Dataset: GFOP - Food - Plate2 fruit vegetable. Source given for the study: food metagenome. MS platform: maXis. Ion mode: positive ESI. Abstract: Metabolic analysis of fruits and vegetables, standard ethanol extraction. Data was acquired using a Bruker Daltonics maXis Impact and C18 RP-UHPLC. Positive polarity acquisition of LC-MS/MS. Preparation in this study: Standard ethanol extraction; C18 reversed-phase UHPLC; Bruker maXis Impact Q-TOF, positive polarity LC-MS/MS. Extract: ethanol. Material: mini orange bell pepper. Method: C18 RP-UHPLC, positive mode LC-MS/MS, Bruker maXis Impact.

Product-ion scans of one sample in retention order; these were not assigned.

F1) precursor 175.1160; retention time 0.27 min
- [70.067,999]
- [71.070,43]
- [84.083,120]
- [97.068,64]
- [98.062,69]
- [100.073,89]
- [112.074,90]
- [116.071,201]
- [128.106,127]
- [130.096,241]

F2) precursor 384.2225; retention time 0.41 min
- [86.097,453]
- [87.100,24]
- [116.033,26]
- [124.042,39]
- [127.040,29]
- [128.023,31]
- [129.020,28]
- [130.052,40]
- [132.102,999]
- [133.061,195]
- [133.107,54]
- [134.045,85]
- [139.002,38]
- [170.036,40]
- [172.075,29]
- [175.021,34]
- [175.086,37]
- [183.022,29]
- [203.053,209]
- [203.081,38]
- [203.140,47]
- [206.029,31]

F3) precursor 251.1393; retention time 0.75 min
- [89.039,22]
- [117.035,81]
- [135.043,318]
- [145.028,183]
- [163.039,999]
- [164.043,99]

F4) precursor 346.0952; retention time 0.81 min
- [86.097,31]
- [95.048,60]
- [106.038,32]
- [120.080,37]
- [121.063,54]
- [123.044,232]
- [136.061,115]
- [140.045,66]
- [146.060,31]
- [149.059,156]
- [155.070,462]
- [156.074,57]
- [163.075,39]
- [180.076,39]
- [181.046,30]
- [183.065,999]
- [184.069,41]
- [198.112,30]
- [225.075,587]
- [226.079,42]

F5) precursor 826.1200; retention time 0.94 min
- [188.071,239]
- [189.073,35]
- [205.098,144]
- [622.029,999]
- [623.031,150]
- [624.034,21]

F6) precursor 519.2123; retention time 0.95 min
- [144.081,31]
- [146.060,127]
- [159.092,41]
- [188.071,999]
- [189.074,134]
- [205.097,265]
- [206.099,31]

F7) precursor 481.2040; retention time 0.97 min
- [188.069,98]
- [205.099,60]
- [231.079,42]
- [233.137,31]
- [259.116,29]
- [277.129,750]
- [278.132,126]
- [284.113,50]
- [301.147,28]
- [302.125,269]
- [303.123,37]
- [319.151,999]
- [320.153,191]
- [321.154,23]
- [481.202,159]

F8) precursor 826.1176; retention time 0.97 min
- [188.071,240]
- [189.074,27]
- [205.097,147]
- [622.029,999]
- [623.031,145]

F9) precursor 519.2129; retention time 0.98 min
- [144.081,24]
- [146.060,143]
- [159.091,36]
- [188.070,999]
- [189.074,126]
- [205.097,225]
- [206.101,37]

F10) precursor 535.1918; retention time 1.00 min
- [144.078,37]
- [146.061,78]
- [159.093,37]
- [170.063,22]
- [188.070,999]
- [189.075,138]
- [205.098,243]
- [206.097,26]

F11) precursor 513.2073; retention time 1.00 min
- [118.067,22]
- [144.080,35]
- [146.059,131]
- [159.090,40]
- [188.071,999]
- [189.074,115]
- [205.096,240]
- [349.088,77]
- [350.099,21]

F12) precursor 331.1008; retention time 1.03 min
- [93.034,75]
- [105.035,230]
- [125.059,184]
- [132.047,57]
- [149.060,999]
- [150.064,120]
- [151.040,70]
- [169.049,424]
- [170.053,62]
- [190.963,45]

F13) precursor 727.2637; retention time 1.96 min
- [185.041,25]
- [213.073,999]
- [214.077,96]
- [375.126,829]
- [376.130,131]

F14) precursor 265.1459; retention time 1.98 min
- [117.032,132]
- [119.085,127]
- [121.065,62]
- [135.079,129]
- [145.029,780]
- [147.040,53]
- [147.085,82]
- [149.062,132]
- [158.076,62]
- [159.078,76]
- [161.099,67]
- [172.088,95]
- [175.072,51]
- [175.111,57]
- [177.054,999]
- [178.058,98]
- [187.114,73]

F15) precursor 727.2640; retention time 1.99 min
- [185.042,20]
- [213.073,999]
- [214.078,88]
- [375.127,849]
- [376.129,140]
- [377.131,26]

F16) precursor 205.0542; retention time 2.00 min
- [91.053,192]
- [98.976,151]
- [110.975,103]
- [115.023,44]
- [116.986,68]
- [119.049,428]
- [120.053,49]
- [128.986,106]
- [143.003,87]
- [146.991,47]
- [147.043,999]
- [148.046,143]
- [152.990,71]
- [158.993,44]
- [161.012,61]
- [170.994,41]
- [184.991,55]
- [203.004,51]

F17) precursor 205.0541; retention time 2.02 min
- [84.961,85]
- [91.055,217]
- [92.057,58]
- [98.977,164]
- [110.978,119]
- [115.052,53]
- [116.986,72]
- [119.050,672]
- [120.055,77]
- [128.986,112]
- [140.985,58]
- [146.998,69]
- [147.044,999]
- [148.048,114]
- [159.013,53]
- [161.010,46]
- [165.007,63]
- [169.019,47]
- [202.999,43]

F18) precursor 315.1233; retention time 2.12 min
- [105.035,342]
- [106.039,42]
- [124.112,69]
- [149.060,999]
- [150.061,115]

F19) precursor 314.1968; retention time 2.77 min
- [93.068,50]
- [105.034,304]
- [124.113,177]
- [149.059,999]
- [150.061,129]
- [268.192,138]
- [314.197,385]

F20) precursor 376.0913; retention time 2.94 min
- [110.974,20]
- [117.033,64]
- [145.029,357]
- [146.031,35]
- [146.997,22]
- [149.059,60]
- [161.012,29]
- [170.996,27]
- [177.054,999]
- [178.058,104]
- [185.043,84]
- [195.038,20]
- [195.065,135]
- [196.070,22]
- [201.006,28]
- [219.016,90]
- [237.029,177]
- [238.033,22]
- [269.035,52]
- [287.043,104]

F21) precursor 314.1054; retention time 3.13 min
- [105.034,238]
- [105.071,95]
- [115.055,30]
- [133.064,313]
- [143.059,31]
- [149.059,999]
- [150.063,33]
- [161.059,487]
- [162.065,33]
- [193.086,203]
- [207.065,27]

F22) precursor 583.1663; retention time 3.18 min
- [121.028,999]
- [163.038,508]
- [205.049,208]
- [231.028,188]
- [249.040,193]
- [261.038,379]
- [273.041,214]
- [285.041,228]
- [291.050,578]
- [309.059,527]
- [315.049,468]
- [333.059,221]
- [339.063,206]
- [345.061,431]
- [357.060,220]
- [363.072,317]
- [375.071,527]
- [393.084,566]
- [409.093,202]
- [411.092,370]
- [427.102,262]
- [433.092,238]

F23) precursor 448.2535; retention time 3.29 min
- [137.094,81]
- [165.092,124]
- [207.064,51]
- [225.109,69]
- [227.126,263]
- [228.132,62]
- [286.201,72]
- [299.057,248]
- [300.062,170]
- [313.072,79]
- [329.065,999]
- [330.070,117]
- [339.081,126]
- [353.065,90]
- [354.067,49]
- [359.072,131]
- [383.075,66]
- [389.185,92]
- [395.080,115]
- [413.087,242]
- [431.096,187]
- [448.254,180]

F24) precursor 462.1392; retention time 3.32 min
- [93.071,37]
- [107.088,30]
- [124.039,86]
- [124.113,430]
- [125.115,39]
- [129.103,25]
- [145.027,60]
- [149.095,23]
- [177.054,185]
- [208.030,37]
- [287.037,28]
- [298.202,150]
- [299.207,28]
- [303.050,364]
- [304.052,26]
- [339.093,89]
- [400.234,25]
- [442.241,36]
- [460.254,999]

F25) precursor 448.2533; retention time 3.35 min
- [86.098,80]
- [129.100,61]
- [137.097,234]
- [165.092,136]
- [227.131,167]
- [299.054,318]
- [300.059,105]
- [311.059,89]
- [313.075,88]
- [329.067,999]
- [330.065,178]
- [339.086,94]
- [353.064,200]
- [359.072,122]
- [367.082,92]
- [371.171,62]
- [383.077,168]
- [389.188,91]
- [395.070,95]
- [413.085,296]
- [431.096,211]
- [448.256,329]

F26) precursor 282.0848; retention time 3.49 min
- [98.977,59]
- [103.053,126]
- [120.081,999]
- [121.085,549]
- [257.069,59]

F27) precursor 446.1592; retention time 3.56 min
- [287.054,46]
- [299.055,735]
- [300.060,112]
- [311.055,77]
- [313.072,36]
- [325.070,118]
- [329.066,999]
- [330.069,103]
- [339.087,173]
- [341.064,25]
- [349.072,23]
- [353.066,268]
- [354.069,35]
- [359.075,36]
- [365.065,117]
- [367.081,55]
- [377.065,79]
- [383.075,76]
- [395.076,176]
- [413.088,197]
- [414.090,26]
- [431.097,107]

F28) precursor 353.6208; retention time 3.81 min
- [84.082,121]
- [120.082,149]
- [144.103,47]
- [145.024,48]
- [147.044,55]
- [175.039,47]
- [177.052,44]
- [188.060,55]
- [207.061,44]
- [237.029,65]
- [287.056,999]
- [288.057,139]

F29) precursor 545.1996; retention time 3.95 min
- [337.107,80]
- [353.097,91]
- [365.104,104]
- [395.111,184]
- [396.147,114]
- [425.124,133]
- [426.155,371]
- [427.158,96]
- [438.158,89]
- [449.132,73]
- [450.160,190]
- [456.161,186]
- [461.127,80]
- [479.135,133]
- [480.167,96]
- [492.164,142]
- [497.147,115]
- [510.176,583]
- [511.182,98]
- [528.188,999]
- [529.188,254]
- [545.200,801]

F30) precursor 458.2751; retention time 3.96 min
- [83.088,49]
- [84.082,336]
- [144.102,349]
- [145.105,64]
- [288.148,256]
- [289.146,48]
- [306.154,999]
- [307.161,132]
- [413.170,55]
- [458.278,528]

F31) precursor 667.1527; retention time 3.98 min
- [287.055,999]
- [288.060,186]
- [289.059,22]
- [622.029,141]
- [623.027,29]

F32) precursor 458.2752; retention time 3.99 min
- [81.072,24]
- [83.086,22]
- [84.082,711]
- [85.084,45]
- [86.099,24]
- [93.070,27]
- [126.095,23]
- [135.118,31]
- [142.086,22]
- [144.102,642]
- [145.105,61]
- [173.133,23]
- [246.134,59]
- [265.083,26]
- [270.132,58]
- [288.144,619]
- [289.148,139]
- [306.153,149]
- [307.099,30]
- [307.151,38]
- [440.270,35]
- [458.274,999]

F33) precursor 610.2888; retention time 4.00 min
- [70.067,78]
- [146.060,407]
- [147.062,58]
- [157.097,465]
- [185.091,170]
- [217.133,241]
- [245.129,274]
- [261.123,200]
- [281.148,92]
- [282.113,77]
- [286.155,242]
- [300.135,70]
- [303.052,154]
- [307.129,76]
- [312.134,108]
- [330.146,999]
- [331.149,310]
- [369.179,114]
- [426.203,80]
- [454.199,110]
- [523.256,132]
- [610.287,433]

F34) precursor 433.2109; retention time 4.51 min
- [70.067,254]
- [86.098,109]
- [120.081,782]
- [123.044,189]
- [136.075,450]
- [137.076,98]
- [146.061,999]
- [147.046,89]
- [147.061,148]
- [165.053,293]
- [182.082,163]
- [192.066,81]
- [211.147,89]
- [217.134,153]
- [233.127,110]
- [248.104,110]
- [261.029,89]
- [274.152,88]
- [277.002,88]
- [279.038,124]
- [311.140,103]
- [380.198,84]

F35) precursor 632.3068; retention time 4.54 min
- [85.027,20]
- [93.072,27]
- [96.082,39]
- [124.112,565]
- [125.116,73]
- [127.040,16]
- [129.053,17]
- [145.050,27]
- [147.045,32]
- [147.064,37]
- [149.133,14]
- [163.061,22]
- [165.092,12]
- [177.059,18]
- [269.233,16]
- [468.260,113]
- [469.259,14]
- [630.283,51]
- [632.307,999]

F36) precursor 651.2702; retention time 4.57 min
- [85.030,224]
- [97.031,81]
- [109.030,61]
- [127.038,326]
- [145.049,999]
- [146.053,67]
- [163.062,420]
- [200.044,93]
- [207.063,200]
- [272.065,141]
- [279.040,271]
- [321.050,78]
- [325.115,104]
- [329.066,159]
- [337.105,450]
- [338.108,121]
- [347.092,200]
- [393.072,197]
- [423.086,92]
- [483.105,197]
- [649.322,175]
- [651.275,161]

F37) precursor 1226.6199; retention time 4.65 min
- [84.082,31]
- [129.055,32]
- [144.102,34]
- [145.050,20]
- [147.065,35]
- [306.155,45]
- [450.197,115]
- [451.202,21]
- [466.193,69]
- [468.209,726]
- [469.212,142]
- [470.215,30]
- [614.268,20]
- [756.455,18]
- [1226.619,999]

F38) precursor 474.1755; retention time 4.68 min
- [85.029,50]
- [97.028,41]
- [121.101,65]
- [127.038,40]
- [145.049,36]
- [147.116,33]
- [159.116,40]
- [189.164,61]
- [201.006,68]
- [219.019,256]
- [237.029,434]
- [255.037,69]
- [261.029,225]
- [262.029,38]
- [279.039,999]
- [280.042,118]
- [297.051,44]
- [307.036,33]
- [321.047,153]
- [335.067,56]
- [347.024,34]
- [389.039,125]

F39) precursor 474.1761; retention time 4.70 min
- [119.086,47]
- [121.102,66]
- [127.040,50]
- [129.056,58]
- [147.118,32]
- [158.997,38]
- [161.133,32]
- [177.009,34]
- [189.166,50]
- [201.008,79]
- [219.019,225]
- [237.028,398]
- [255.040,45]
- [261.028,159]
- [279.039,999]
- [280.043,97]
- [281.042,48]
- [297.048,40]
- [307.036,33]
- [321.048,108]
- [347.032,34]
- [389.040,89]

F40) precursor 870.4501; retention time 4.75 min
- [96.081,28]
- [124.112,666]
- [125.115,60]
- [127.040,29]
- [145.049,33]
- [238.145,66]
- [374.273,27]
- [424.321,35]
- [442.332,925]
- [443.336,294]
- [444.345,106]
- [445.351,25]
- [460.344,260]
- [461.348,82]
- [870.449,999]

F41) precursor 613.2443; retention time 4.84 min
- [85.030,77]
- [107.087,46]
- [129.056,94]
- [145.051,53]
- [149.134,50]
- [161.132,48]
- [219.019,71]
- [237.029,142]
- [261.028,229]
- [271.243,96]
- [279.039,999]
- [280.041,86]
- [321.050,271]
- [335.065,109]
- [347.029,67]
- [363.062,49]
- [389.040,234]
- [407.050,75]
- [407.119,57]
- [451.107,56]
- [467.072,123]
- [489.256,92]

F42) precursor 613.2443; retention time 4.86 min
- [85.030,101]
- [127.040,49]
- [129.056,100]
- [135.116,59]
- [144.100,49]
- [149.133,52]
- [161.132,55]
- [219.017,61]
- [237.027,134]
- [261.028,199]
- [271.243,81]
- [279.039,999]
- [280.042,94]
- [321.051,287]
- [335.067,138]
- [347.028,76]
- [363.061,55]
- [381.074,51]
- [389.041,237]
- [407.051,79]
- [467.074,103]
- [489.255,93]

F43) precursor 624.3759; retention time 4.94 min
- [84.082,59]
- [115.040,21]
- [121.102,41]
- [144.102,71]
- [288.145,29]
- [304.140,122]
- [306.155,321]
- [307.159,46]
- [393.972,20]
- [477.990,36]
- [540.007,101]
- [558.019,35]
- [622.031,999]
- [624.376,302]

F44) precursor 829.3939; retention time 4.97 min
- [120.081,38]
- [137.071,22]
- [146.061,66]
- [222.160,22]
- [250.155,999]
- [251.158,154]
- [293.129,61]
- [309.124,24]
- [310.192,110]
- [311.195,24]
- [312.207,46]
- [338.187,149]
- [339.191,32]
- [356.198,171]
- [357.201,40]
- [425.179,61]
- [474.203,75]
- [475.207,22]
- [723.353,87]
- [724.354,38]
- [811.383,27]
- [829.394,523]

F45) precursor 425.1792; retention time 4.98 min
- [136.074,35]
- [201.036,28]
- [203.052,54]
- [229.031,28]
- [243.048,125]
- [245.063,181]
- [246.071,43]
- [287.036,522]
- [288.040,52]
- [288.982,44]
- [289.053,999]
- [290.056,139]
- [291.063,30]
- [339.182,30]
- [381.185,40]
- [425.180,365]

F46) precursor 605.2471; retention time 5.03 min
- [85.030,139]
- [129.055,106]
- [219.016,82]
- [237.028,162]
- [261.028,204]
- [271.242,132]
- [279.038,999]
- [280.044,55]
- [297.048,52]
- [321.048,261]
- [335.066,107]
- [347.030,66]
- [389.040,252]
- [390.044,45]
- [405.103,176]
- [407.053,85]
- [407.116,158]
- [449.092,84]
- [451.106,199]
- [467.067,110]
- [489.252,87]
- [586.260,61]

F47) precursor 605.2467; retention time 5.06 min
- [85.030,56]
- [129.054,82]
- [149.132,45]
- [201.007,49]
- [219.018,63]
- [237.028,142]
- [261.029,171]
- [271.242,72]
- [279.039,999]
- [280.041,83]
- [281.040,33]
- [297.051,37]
- [307.033,41]
- [321.050,260]
- [335.065,118]
- [347.032,72]
- [363.064,35]
- [389.040,169]
- [407.051,61]
- [467.072,108]
- [489.255,88]
- [490.259,32]

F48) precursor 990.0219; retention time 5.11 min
- [84.082,149]
- [107.087,30]
- [127.041,42]
- [129.055,40]
- [135.118,43]
- [144.102,210]
- [145.048,43]
- [233.097,33]
- [271.245,48]
- [288.145,45]
- [304.138,85]
- [306.156,394]
- [307.162,60]
- [450.198,160]
- [451.198,33]
- [466.195,126]
- [467.192,30]
- [468.210,869]
- [469.211,131]
- [470.215,47]
- [509.241,29]
- [990.022,999]

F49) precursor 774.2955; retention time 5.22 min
- [129.054,74]
- [145.029,64]
- [145.050,104]
- [177.055,999]
- [178.059,119]
- [189.163,106]
- [237.029,70]
- [261.027,119]
- [279.039,645]
- [305.102,175]
- [306.106,56]
- [321.051,241]
- [335.065,105]
- [347.029,56]
- [389.038,250]
- [407.048,104]
- [467.073,95]
- [476.117,61]
- [489.252,114]
- [523.112,58]
- [601.148,86]
- [685.163,75]

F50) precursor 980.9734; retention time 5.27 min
- [84.082,93]
- [127.040,50]
- [129.055,65]
- [144.104,126]
- [145.050,73]
- [231.053,60]
- [249.062,68]
- [306.157,125]
- [405.101,47]
- [407.119,82]
- [429.268,49]
- [449.091,150]
- [450.200,133]
- [451.109,320]
- [452.112,51]
- [466.195,177]
- [468.210,999]
- [469.213,205]
- [470.215,50]
- [490.196,68]
- [918.508,57]
- [980.974,997]

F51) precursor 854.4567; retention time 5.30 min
- [96.081,37]
- [124.113,876]
- [125.116,70]
- [127.040,37]
- [145.051,52]
- [279.040,39]
- [358.276,48]
- [391.182,29]
- [426.338,999]
- [427.342,328]
- [428.353,111]
- [429.356,32]
- [444.349,235]
- [445.352,83]
- [489.257,34]
- [549.293,42]
- [561.241,29]
- [647.320,39]
- [720.351,139]
- [720.854,84]
- [721.355,44]
- [854.458,780]

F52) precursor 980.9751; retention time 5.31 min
- [84.083,90]
- [127.040,72]
- [129.056,64]
- [144.103,136]
- [145.049,65]
- [249.062,75]
- [271.244,69]
- [304.139,102]
- [306.156,414]
- [307.161,68]
- [367.711,59]
- [407.119,102]
- [429.265,54]
- [449.091,106]
- [450.196,113]
- [451.107,267]
- [466.195,116]
- [468.208,710]
- [469.212,178]
- [756.458,59]
- [918.507,73]
- [980.970,999]

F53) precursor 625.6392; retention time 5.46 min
- [393.970,43]
- [413.979,25]
- [415.971,22]
- [455.989,34]
- [475.993,38]
- [477.990,59]
- [540.007,153]
- [541.008,47]
- [558.018,51]
- [622.030,999]
- [623.033,476]
- [624.035,85]

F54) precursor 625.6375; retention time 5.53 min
- [393.971,31]
- [413.979,26]
- [415.972,25]
- [455.988,30]
- [475.996,39]
- [477.990,67]
- [540.007,140]
- [541.009,38]
- [558.018,54]
- [622.030,999]
- [623.033,488]
- [624.034,80]

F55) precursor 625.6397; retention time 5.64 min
- [331.954,21]
- [393.972,36]
- [413.977,27]
- [415.974,25]
- [455.989,31]
- [475.996,46]
- [477.990,68]
- [540.006,156]
- [541.010,41]
- [558.018,59]
- [622.030,999]
- [623.033,467]
- [624.033,83]

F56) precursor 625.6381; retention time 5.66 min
- [393.972,40]
- [413.978,27]
- [415.976,24]
- [455.990,28]
- [475.996,39]
- [477.990,58]
- [540.007,162]
- [541.009,36]
- [558.020,53]
- [622.030,999]
- [623.033,454]
- [624.035,89]

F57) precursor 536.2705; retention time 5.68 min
- [81.070,37]
- [95.087,44]
- [109.102,37]
- [113.041,42]
- [121.101,40]
- [147.044,542]
- [148.047,71]
- [165.055,221]
- [233.189,37]
- [250.216,46]
- [251.200,52]
- [265.163,74]
- [267.179,38]
- [268.229,54]
- [283.173,109]
- [308.204,84]
- [326.215,218]
- [354.211,245]
- [355.218,74]
- [372.221,999]
- [373.224,232]
- [374.224,88]

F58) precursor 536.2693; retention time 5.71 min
- [95.086,42]
- [109.100,63]
- [122.028,37]
- [135.117,38]
- [147.044,591]
- [148.047,61]
- [165.055,203]
- [215.181,40]
- [250.218,55]
- [251.202,53]
- [265.164,52]
- [268.228,79]
- [283.174,98]
- [291.178,35]
- [308.205,107]
- [326.216,208]
- [327.218,75]
- [354.209,235]
- [355.214,69]
- [372.221,999]
- [373.225,279]
- [374.224,76]

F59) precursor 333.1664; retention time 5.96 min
- [105.035,252]
- [149.060,999]
- [150.063,143]
- [333.169,77]

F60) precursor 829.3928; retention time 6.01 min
- [118.065,74]
- [120.082,108]
- [146.060,999]
- [147.064,104]
- [211.145,69]
- [217.134,70]
- [250.156,84]
- [265.136,88]
- [270.113,117]
- [291.113,686]
- [292.117,117]
- [293.129,257]
- [309.124,250]
- [310.127,72]
- [355.129,266]
- [417.181,99]
- [429.181,67]
- [474.203,182]
- [500.182,212]
- [619.257,440]
- [620.256,167]
- [829.397,112]
